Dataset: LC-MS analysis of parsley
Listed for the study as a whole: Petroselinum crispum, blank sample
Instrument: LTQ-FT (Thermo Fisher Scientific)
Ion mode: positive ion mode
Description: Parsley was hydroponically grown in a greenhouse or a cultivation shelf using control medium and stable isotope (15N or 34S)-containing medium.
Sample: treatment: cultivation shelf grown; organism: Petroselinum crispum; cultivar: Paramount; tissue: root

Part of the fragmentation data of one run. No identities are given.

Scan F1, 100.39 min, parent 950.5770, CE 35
304.1258/2
431.1719/14
447.0559/4
451.1946/2
465.3071/3
504.6973/4
516.1150/2
533.5338/2
595.0534/4
606.4641/3
683.6137/6
697.6938/17
701.6281/24
703.8141/3
706.6056/3
709.4338/2
760.6339/3
822.3704/3
823.5273/4
847.7827/2
877.4717/3
881.7783/3
893.5455/4
905.8810/6
910.1596/3
933.3287/13
934.7475/11
935.9824/100

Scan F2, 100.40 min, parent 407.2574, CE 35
133.0296/3
197.1001/4
207.1128/2
211.0365/2
223.1800/3
225.1096/11
235.1701/3
237.1759/5
239.2234/6
251.2609/4
253.1346/100
255.2055/6
263.0800/4
265.1650/5
277.2841/3
279.1986/20
281.1341/7
282.2108/7
283.2818/2
295.3010/2
313.1832/7
315.3007/3
361.3829/9
363.1965/3
365.1991/3
371.2577/3
379.4222/33
389.3829/37

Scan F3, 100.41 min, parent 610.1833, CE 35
221.0904/4
251.1532/1
267.0286/18
281.1328/9
284.9319/3
355.1274/100
371.1508/4
415.1312/3
489.1135/1
549.3928/3
576.9639/3
591.4460/6
592.5992/2

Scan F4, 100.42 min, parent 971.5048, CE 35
289.1852/28
415.2459/17
511.5809/30
540.4954/29
584.3959/18
607.2413/20
610.4627/16
628.3048/37
659.6676/25
670.8384/22
772.5520/27
780.0587/18
789.3730/25
799.4680/27
808.4139/22
824.5753/31
825.5120/19
867.5108/42
873.3859/27
880.9698/20
889.8026/21
910.3776/23
911.4354/19
912.6739/44
952.1052/29
952.7151/92
953.5462/74
954.3387/100

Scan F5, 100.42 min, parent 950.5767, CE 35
327.1862/2
333.3377/2
431.0718/18
447.2370/4
449.3613/3
465.2620/4
515.5361/3
591.8019/4
637.7180/3
683.2877/2
697.7274/16
701.4484/21
703.9089/4
774.6572/2
779.7110/4
892.1294/3
906.5449/2
907.6544/2
909.4174/4
916.2899/4
917.7565/4
919.7515/3
924.3720/3
930.3135/3
933.7669/6
934.7375/9
935.8798/100
936.7048/3

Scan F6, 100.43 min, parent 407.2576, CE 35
133.0363/2
185.2089/3
197.1238/3
207.1360/2
209.1267/2
223.0588/3
225.1538/10
235.0785/4
237.1881/5
239.1368/4
251.1012/4
253.1163/100
255.1508/5
263.1964/3
265.2528/4
279.2169/19
281.1743/7
282.1835/7
283.1495/4
295.2642/2
301.1816/2
313.2829/5
349.2535/3
361.3304/7
371.3521/2
379.2900/39
388.6695/6
389.3387/34

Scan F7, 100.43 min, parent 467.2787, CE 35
295.2295/2
320.2414/1
323.2847/2
329.1657/3
337.1917/2
351.3458/3
353.2323/100
354.1722/22
365.3591/1
367.3821/2
379.3472/2
386.3001/1
393.3220/3
400.2903/2
405.3001/1
417.3411/3
418.3380/7
419.3445/3
421.3724/11
422.3535/4
431.3506/2
434.3295/1
436.3143/2
437.2716/2
439.4005/5
440.3721/2
449.3787/11
450.3839/5

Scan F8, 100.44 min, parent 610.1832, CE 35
221.1108/6
250.9790/2
267.0272/18
269.0958/1
281.1946/11
285.0015/3
298.7062/1
355.0956/100
371.1194/5
415.0244/2
489.0379/1
549.3660/2
577.0825/3
591.4510/7
592.5900/3

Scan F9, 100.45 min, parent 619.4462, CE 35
409.2824/100
491.4344/1
538.4245/2
573.6127/1
583.4623/2
600.4510/4
601.4211/8

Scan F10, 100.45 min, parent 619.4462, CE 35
409.3146/100
410.3756/3
601.4915/3
602.5151/2

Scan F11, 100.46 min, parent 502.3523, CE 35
191.0350/6
261.2122/29
292.1804/7
305.3356/9
319.1456/64
320.1850/27
334.0470/9
349.2467/15
356.1877/14
358.3703/5
362.7194/6
365.0027/8
372.0746/6
403.3345/6
407.1670/100
430.8587/7
438.1997/7
443.4865/58
444.5343/14
447.3540/6
452.8263/6
458.4383/12
465.6912/18
470.1585/17
474.4331/16
483.5904/33
484.5787/78
485.7309/9

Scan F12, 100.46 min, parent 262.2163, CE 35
81.0973/4
83.9092/18
94.9451/10
107.0628/3
109.0146/9
109.9794/16
120.0192/3
122.1423/4
123.1007/5
124.0164/4
132.0272/4
134.0100/10
136.0789/8
150.1049/17
152.0216/3
164.0856/9
176.9440/3
191.1604/3
206.2551/12
215.1396/4
218.2743/6
220.2075/100
227.0669/3
233.2099/17
244.1886/44
245.2998/4
247.1677/6
260.2738/3

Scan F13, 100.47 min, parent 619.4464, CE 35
409.3140/100
600.5477/1
601.4444/2

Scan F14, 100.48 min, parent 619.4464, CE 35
409.2859/100
410.2781/3
601.5638/2
602.5676/1

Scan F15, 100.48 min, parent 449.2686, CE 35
231.2375/7
233.0835/10
261.1957/8
271.1753/6
299.2290/32
309.3007/5
311.2991/15
323.1683/7
335.2135/100
337.2107/17
351.2260/14
365.3705/9
389.3544/6
390.3473/6
391.3157/10
393.3547/22
400.3659/9
403.2763/18
405.3340/5
407.3771/6
417.3263/10
418.3551/16
419.4472/12
421.4460/19
430.7786/16
431.4392/25
433.6922/10
434.4243/32

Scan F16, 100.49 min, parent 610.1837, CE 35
221.0384/7
222.1872/3
251.0095/2
266.9566/22
268.0287/13
269.1128/9
281.0551/10
282.1444/9
283.1571/5
284.9400/3
285.9146/2
287.0826/2
341.1010/1
355.1539/90
356.1258/100
357.2006/59
370.8629/5
371.9576/6
373.1783/4
415.1233/1
416.1651/3
417.2176/2
491.0928/1
552.8560/2
578.0129/3
579.0388/3
593.4737/15
594.5968/8

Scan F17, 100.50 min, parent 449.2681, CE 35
195.0848/8
217.2188/8
231.2325/11
233.1453/19
261.2230/15
271.2459/11
287.2480/8
297.0748/8
299.1673/61
311.1938/24
335.1478/100
337.3343/23
351.2594/19
365.3800/12
391.3494/16
392.7007/8
393.4242/56
400.4049/18
403.3094/23
405.4030/11
417.3720/14
418.3808/30
419.3874/23
421.4848/26
430.7193/16
431.3847/43
433.5244/8
434.4088/69

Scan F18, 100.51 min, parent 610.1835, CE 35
221.1048/7
222.1727/3
223.1121/1
251.0839/1
265.1125/2
266.9515/19
268.0496/11
269.1128/8
281.1025/10
282.0135/7
283.1198/4
284.8841/2
286.0573/2
355.1752/100
356.0957/94
357.0762/65
371.0091/6
372.0214/5
373.0589/2
415.0298/2
416.1570/2
417.1605/3
490.1220/2
578.0594/3
579.0096/2
593.3968/15
594.3643/6
595.2624/2

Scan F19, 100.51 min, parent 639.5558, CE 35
283.2705/7
311.3740/10
323.3181/4
359.2871/4
369.3998/19
371.3557/29
373.2808/6
384.4341/5
386.7945/5
389.3095/37
405.8972/7
406.9463/26
449.2958/4
451.4105/5
457.3735/3
510.3970/5
541.5077/5
551.4297/5
565.5891/5
575.4794/4
579.3495/13
581.5482/6
593.0314/4
607.4263/5
610.8044/6
611.6503/33
620.7088/32
621.5613/100

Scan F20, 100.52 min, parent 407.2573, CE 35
204.1874/9
225.1854/7
237.1510/6
243.1909/17
251.2828/6
253.1298/17
254.1313/30
266.0491/8
279.0951/6
280.2581/6
293.1124/6
335.2703/6
338.3571/10
346.2570/6
348.3280/22
349.2935/23
350.3457/20
351.2265/6
355.3804/7
363.2055/34
364.3807/49
373.4182/7
374.3286/8
377.2745/15
380.3167/8
381.4204/10
391.3284/88
392.3024/100

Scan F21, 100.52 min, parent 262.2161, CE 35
80.9653/3
84.0644/8
95.0045/6
109.1076/7
110.0750/10
120.0121/2
121.0472/2
123.0771/4
124.0916/4
132.0893/2
134.0642/8
136.0288/8
137.9756/5
148.1395/2
150.1428/12
164.0279/6
165.1024/2
177.1476/2
178.1786/4
203.1758/2
208.2425/2
215.1478/3
218.1625/4
220.2222/77
233.1858/12
234.2370/100
244.1953/37
247.1998/4

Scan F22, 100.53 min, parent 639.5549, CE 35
187.0336/5
215.0159/4
229.1668/3
243.1168/5
258.9998/4
311.3853/4
337.2111/3
369.2779/7
370.8440/4
371.4580/25
373.3962/6
384.3929/3
389.2435/32
406.4071/10
407.1096/13
467.4326/5
495.3583/5
537.4153/4
549.4045/3
551.5230/4
578.6293/6
579.5035/6
580.9225/4
596.2250/5
597.5164/4
611.6190/38
620.8151/50
621.6628/100

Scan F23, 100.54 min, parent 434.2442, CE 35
295.2676/11
297.1783/14
307.2200/4
308.1902/5
309.2606/7
310.2723/78
321.1616/100
322.1781/25
323.1639/26
324.2104/14
333.2363/5
335.1907/8
336.2034/15
337.2177/81
338.2120/9
349.3321/34
363.2068/9
377.3155/11
380.1877/39
391.3140/12
404.3873/13
405.3540/6
406.4780/8
415.3370/5
416.3187/8
417.3044/20
418.3103/5
419.3811/14

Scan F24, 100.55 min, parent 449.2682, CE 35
175.0393/16
202.0903/17
217.1647/18
233.1051/37
261.1448/28
271.1487/23
274.2209/16
299.2081/100
300.1829/22
311.1556/21
335.2294/17
337.2535/43
351.2293/28
365.3228/18
391.3685/18
393.3190/64
394.2842/25
400.3817/20
403.3437/32
404.3773/18
418.4366/50
419.3424/48
420.3619/20
421.3836/38
431.3701/53
432.2993/30
434.3542/43
435.2423/16

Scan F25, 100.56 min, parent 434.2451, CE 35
295.1529/13
297.2130/14
309.2579/8
310.2081/90
321.1702/100
322.1898/22
323.1694/28
324.1872/14
333.0863/4
335.1706/11
336.2876/25
337.2562/92
338.3314/11
349.2268/43
351.2439/5
363.0802/7
365.3393/6
377.3187/12
380.2196/47
391.2491/12
403.4480/5
404.3156/13
405.2876/9
406.3640/9
415.2641/4
417.3785/16
418.3366/9
419.3875/17

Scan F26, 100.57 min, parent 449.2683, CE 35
202.0749/15
217.1588/13
231.1481/16
233.1153/32
261.1774/30
271.1809/21
299.1382/100
300.1622/20
311.2936/23
335.2267/13
337.2273/33
351.2581/29
365.3588/17
391.3346/14
393.2307/70
394.3305/22
400.4077/15
403.3198/41
404.3228/12
405.3280/18
417.2957/17
418.3931/40
419.3955/44
421.3727/37
431.3029/55
432.3172/23
434.3276/56
435.2666/13

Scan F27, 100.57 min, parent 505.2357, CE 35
176.9753/7
253.1383/7
307.3779/9
319.3273/8
331.0554/25
333.1620/9
377.3416/11
399.4504/7
413.3613/8
417.3648/31
431.4760/20
432.9652/13
444.3495/29
445.5081/31
447.4231/51
449.5221/11
459.5052/24
460.2463/7
461.5142/31
464.6812/7
471.3729/12
474.7466/10
476.4961/12
477.4749/37
479.9471/11
486.3830/41
487.4920/100
490.3058/14

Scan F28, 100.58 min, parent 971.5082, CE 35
365.3257/22
505.5378/27
561.3933/32
639.6523/43
642.9380/36
677.8701/29
727.5982/27
739.2694/45
785.9354/31
840.6890/44
842.5225/29
851.7967/23
860.5108/24
871.8677/35
896.0528/40
911.1191/21
911.7974/32
913.8491/29
923.5763/24
926.5969/29
928.0150/58
930.7409/24
935.7761/30
936.5095/24
940.1689/45
943.9800/24
953.6826/56
954.2966/100

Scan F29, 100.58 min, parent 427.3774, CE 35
139.0260/3
185.0608/100
203.0662/21
237.0811/4
255.2039/3
267.1252/3
271.1968/3
292.9468/2
295.2806/5
297.1194/16
299.2205/4
301.2933/5
315.1315/55
321.1794/3
339.2364/5
353.2075/5
367.1473/4
369.2879/6
381.1736/6
383.4192/2
385.1345/2
391.2863/6
395.2778/3
398.8301/3
408.4780/12
409.4029/34
410.3370/3
411.3489/3

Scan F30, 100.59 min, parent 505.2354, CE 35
243.1911/11
252.2385/14
293.1675/12
298.2794/10
320.2390/20
326.1623/9
327.3613/12
379.1778/14
386.9266/11
389.3421/9
402.3797/15
403.6548/10
406.8439/11
418.7914/12
421.4057/26
431.4999/13
443.4402/32
445.6752/36
447.4983/41
449.1769/16
459.4991/16
460.5109/11
475.3993/23
476.9070/31
477.8779/19
486.4865/86
487.4870/100
490.9071/13

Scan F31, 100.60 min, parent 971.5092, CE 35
311.1657/6
404.3615/7
523.5211/14
557.4870/6
608.4110/6
625.5959/7
641.9903/7
668.3581/7
682.4899/10
694.4882/22
697.7614/8
739.8364/8
749.5790/10
770.6071/11
797.5733/7
799.5106/11
831.6411/8
838.0390/8
839.2328/8
867.7753/6
872.1242/10
908.6752/8
909.3387/8
912.1324/9
923.6146/6
925.8455/14
953.7252/100
954.9526/49

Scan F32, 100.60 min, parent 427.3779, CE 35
138.9628/3
185.1025/100
202.9577/25
237.2370/3
239.2137/4
255.1497/5
257.1684/4
259.1470/3
265.0583/3
267.2635/3
293.2395/4
295.1499/2
295.9438/4
296.8687/16
299.2097/7
301.2230/3
311.1343/3
313.2353/3
315.0146/53
343.2411/3
353.3489/3
367.2768/5
369.1269/6
381.2782/5
399.4529/3
409.3826/41
410.3439/3
411.1253/3

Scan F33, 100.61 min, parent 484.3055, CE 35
257.1726/11
315.3088/12
317.3822/49
329.3307/41
341.3508/16
343.3298/14
353.1924/11
357.2857/22
359.2479/15
368.7889/28
371.4573/15
373.1735/13
385.3247/13
386.2598/28
387.4222/30
397.1364/18
416.7817/11
427.0790/16
428.4067/27
429.4714/49
435.0866/20
439.4710/16
443.6885/15
452.5510/14
453.4433/21
457.4318/37
466.4608/36
467.3940/100

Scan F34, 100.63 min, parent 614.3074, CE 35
267.0539/28
268.0778/11
284.1974/18
307.3793/14
355.1925/32
356.1021/75
357.1096/74
358.1855/73
372.8282/13
414.8925/27
425.3688/12
441.2156/11
497.3647/16
535.5213/12
538.4733/11
553.4511/22
554.3726/15
555.4166/19
567.4953/52
568.4747/16
569.4925/14
577.5522/14
578.5432/14
582.2850/10
585.9501/19
595.4589/100
596.5935/70
597.4062/23

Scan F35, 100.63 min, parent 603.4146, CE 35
273.1897/5
286.2290/9
316.1868/6
374.2803/6
384.3487/5
410.7474/5
425.4457/8
433.4941/7
449.4274/7
451.4262/10
477.3817/7
484.5717/8
487.3626/5
497.1977/5
501.4919/5
502.8314/5
508.6121/5
526.8250/5
543.4825/6
545.6850/7
557.4949/9
561.6127/5
566.7707/5
567.7448/12
573.6689/6
584.6895/29
585.6148/100
586.6332/11

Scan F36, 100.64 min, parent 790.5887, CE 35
286.1266/22
308.7094/15
394.2932/18
396.0246/15
403.4976/16
438.4747/17
489.4954/15
522.5013/28
564.3832/26
571.4947/17
589.5683/17
591.2623/100
593.9659/25
601.6942/25
646.3736/16
659.3500/17
662.5535/21
689.6841/26
691.6597/22
701.4325/16
719.6393/17
730.6499/31
731.8420/28
743.8516/19
744.8638/15
771.7008/71
772.6055/67
773.3961/38

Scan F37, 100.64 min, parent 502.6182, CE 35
208.1471/17
225.0489/13
236.0675/11
239.1513/12
254.2179/13
294.1956/12
319.2926/21
321.0424/12
332.3766/19
356.1964/10
394.3943/10
404.1516/20
407.0859/17
414.0035/13
418.0813/12
427.4651/18
438.3724/20
443.3849/11
444.4429/48
446.2414/20
447.4305/26
456.5517/65
461.4129/10
472.3036/16
474.5361/35
475.3794/19
484.3177/99
485.4151/100

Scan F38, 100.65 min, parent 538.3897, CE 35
180.1757/6
286.2303/10
294.8641/8
298.8611/17
327.3256/8
392.3749/7
405.1670/11
408.4982/8
409.2919/12
411.4243/12
423.4804/8
424.2503/9
454.3838/6
461.3994/8
475.5425/9
477.5192/6
481.6616/14
494.4130/6
501.5654/6
502.5335/9
503.5931/6
508.3524/6
510.4219/14
511.5536/7
519.5829/53
520.5818/100
521.5783/19
523.1229/8

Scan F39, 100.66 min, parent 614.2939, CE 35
221.1487/10
267.2665/15
268.2260/10
269.1083/19
271.1674/9
281.1426/14
282.1695/9
355.1388/55
356.1997/85
357.1639/96
358.2233/94
359.2916/10
381.1708/11
411.2693/9
415.3486/69
483.3843/16
539.4390/9
553.3083/12
555.6708/16
567.6340/11
569.5843/15
571.5440/9
579.8051/12
581.5192/23
586.4494/12
595.4478/100
596.4775/43
597.3322/46

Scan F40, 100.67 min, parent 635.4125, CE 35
343.3655/5
352.3103/4
353.3555/4
410.3788/4
425.2303/14
426.1986/12
477.3422/6
478.3293/6
489.3221/7
493.1653/4
493.9033/4
504.2229/12
505.4540/5
507.3196/4
515.3884/9
521.5571/4
563.2169/5
574.5203/6
575.5237/14
576.6016/10
588.5141/4
589.4156/5
591.2940/11
598.5144/7
599.4390/6
606.4749/4
616.5243/100
617.5117/64

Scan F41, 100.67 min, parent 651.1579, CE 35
271.0891/100
313.2252/4
327.2621/2
330.3800/2
345.2903/1
377.2777/2
403.0795/3
433.1398/6
461.2082/1
475.3895/4
519.1816/58
548.3465/2
564.9818/4
566.3624/2
576.4377/2
590.5201/3
591.5547/3
592.4748/2
593.5463/2
600.8262/2
604.4662/2
605.4660/2
614.2796/3
618.6823/2
621.0844/2
622.4137/2
632.6457/35
633.6896/18

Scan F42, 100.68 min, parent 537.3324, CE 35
206.2104/7
281.3296/13
285.3350/12
313.2949/8
317.0796/8
335.3472/11
353.2719/18
360.3793/9
381.1671/8
390.3717/8
408.4203/17
435.3729/10
444.5346/12
449.4877/11
466.1976/11
474.5541/7
477.2802/21
478.8176/8
479.4300/23
481.1479/26
491.4491/10
499.1503/8
501.2039/8
502.5096/14
505.5367/7
509.5558/17
519.5378/100
520.4608/48

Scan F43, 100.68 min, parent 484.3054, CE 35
287.2413/11
293.3442/8
317.2408/29
329.3892/30
331.3812/10
343.2193/8
344.4167/9
345.3557/16
351.3041/8
352.9817/11
355.2808/9
369.4489/29
373.3239/9
385.3038/13
386.3415/22
387.3740/25
399.2909/8
421.2790/13
425.4355/10
428.7127/10
435.3386/8
439.2899/17
441.3176/9
443.4271/17
444.1931/8
453.4019/28
466.4857/35
467.4362/100

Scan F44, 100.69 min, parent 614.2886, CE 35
269.0264/22
293.2532/10
327.2820/11
349.3841/13
355.1981/19
356.1124/52
357.3198/53
358.2418/71
415.3524/47
420.9995/11
484.5197/10
497.4698/11
511.4211/12
516.3889/9
517.3924/10
528.4734/11
539.5463/13
553.4929/13
555.4872/15
567.5906/24
568.5938/19
569.7335/24
577.3961/10
581.3058/20
586.7945/15
595.4857/100
596.5498/67
597.5280/15

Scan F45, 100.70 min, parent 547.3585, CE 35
221.2014/12
239.2888/10
280.8801/8
351.1097/24
379.3220/10
391.3554/10
400.1581/10
405.3542/10
409.3657/8
415.6993/14
419.3232/12
430.2667/7
435.2928/17
447.3644/11
448.8568/23
459.5118/18
463.4376/9
486.5394/7
487.4388/9
488.5421/14
489.5963/28
503.3835/17
510.7503/7
514.4045/10
515.2440/14
519.4033/23
528.6430/68
529.5344/100

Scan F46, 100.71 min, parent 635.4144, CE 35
327.3683/4
332.6608/4
365.3047/4
383.0950/3
424.7683/6
425.3997/21
463.9548/4
467.4042/6
477.2612/5
478.5220/5
504.3719/19
515.3889/3
520.6230/4
535.5651/4
547.3040/4
561.4424/4
574.6487/6
575.4548/4
576.4604/5
577.3750/7
588.6077/7
589.5825/7
590.6808/8
598.9984/6
603.7055/5
606.4882/4
616.5334/100
617.4922/44

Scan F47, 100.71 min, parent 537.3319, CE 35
272.1535/18
282.3194/21
295.1302/10
318.3764/10
329.1729/14
377.2569/12
395.4430/11
399.2000/18
401.1887/11
405.3065/12
406.6983/18
435.3857/16
438.3895/13
475.4678/13
476.6694/18
477.5027/12
478.5840/17
479.4999/35
489.0660/12
491.3978/31
492.7727/20
493.5580/11
505.1777/16
508.2293/21
509.2032/28
518.5842/100
519.5245/91
520.4382/97

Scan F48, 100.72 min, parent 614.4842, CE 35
271.0874/10
283.3071/12
352.8363/8
356.1063/12
357.2286/26
358.1108/8
359.1372/18
371.2474/9
375.3914/15
398.0583/7
415.3743/94
428.3983/9
462.2017/7
499.5977/7
509.4553/13
551.5170/7
553.5452/15
556.3539/11
557.7104/8
565.5571/7
567.6316/16
568.5236/10
569.7703/14
570.5161/11
581.6297/15
595.3544/44
596.4893/100
597.4341/77

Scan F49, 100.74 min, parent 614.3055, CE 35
222.0950/8
282.1928/12
285.1783/7
355.4319/15
356.1708/30
357.2545/71
358.0939/29
407.2418/11
408.8132/9
415.2848/43
439.2723/8
441.3704/15
464.7667/7
483.4703/8
497.3087/9
513.3909/8
553.5995/9
557.5915/12
564.9270/9
567.6170/27
568.6817/11
569.5596/8
577.4941/14
583.3863/17
585.9847/14
595.4598/100
596.5090/61
597.4085/18

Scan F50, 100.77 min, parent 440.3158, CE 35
207.0979/3
213.1978/2
225.1288/4
243.1548/2
289.1797/3
299.3023/2
303.3277/1
315.3220/3
333.2943/7
351.2841/2
355.3164/5
373.3250/31
391.2827/53
407.2667/2
409.2859/100
421.3595/6
422.3538/4
423.2434/1

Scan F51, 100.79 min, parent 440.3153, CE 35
207.2148/2
213.1710/2
225.2003/3
243.1780/1
289.2507/2
299.1613/1
315.3778/3
321.3481/2
333.3397/7
351.3084/1
355.3120/5
373.4141/30
390.7877/3
391.3979/48
409.3006/100
421.2891/3
422.2997/3
